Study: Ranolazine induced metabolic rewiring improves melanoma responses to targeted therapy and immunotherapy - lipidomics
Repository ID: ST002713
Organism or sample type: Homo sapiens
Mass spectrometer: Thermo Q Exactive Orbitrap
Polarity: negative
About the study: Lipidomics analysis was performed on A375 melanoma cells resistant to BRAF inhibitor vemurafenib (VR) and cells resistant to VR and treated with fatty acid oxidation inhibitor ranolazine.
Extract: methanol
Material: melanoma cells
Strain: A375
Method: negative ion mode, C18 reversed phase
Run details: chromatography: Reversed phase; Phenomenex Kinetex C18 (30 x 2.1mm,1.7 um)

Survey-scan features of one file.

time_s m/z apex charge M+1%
288 288.1822 9.5e3 - -
288 810.5301 2.2e4 - -
288 410.9876 1.7e4 - -
288 835.5344 1.2e4 - -
288 174.1129 1.0e4 - -
288 208.0977 9.7e3 - -
289 281.1761 1.1e4 - -
289 786.5304 3.5e4 1 48
289 141.0213 1.0e4 - -
289 296.2315 9.3e3 - -
289 788.5463 9.8e4 1 46
289 760.5143 2.5e4 1 57
289 482.2548 2.4e4 - -
289 403.3068 2.0e4 - -
289 834.5305 1.9e4 - -
289 838.5605 1.6e4 - -
289 297.2075 1.1e4 - -
290 836.5452 2.4e4 - -
290 415.3072 2.4e4 - -
290 339.3270 1.4e4 - -
291 246.9811 2.2e4 - -
291 286.0416 1.5e4 - -
291 1379.9903 1.3e4 - -
291 364.9611 1.4e4 - -
291 391.2972 5.7e4 - -
292 286.1664 9.3e3 - -
294 192.1025 8.2e3 - -
294 309.2070 7.8e3 - -
295 289.0933 6.6e3 - -
297 291.1454 7.3e3 - -
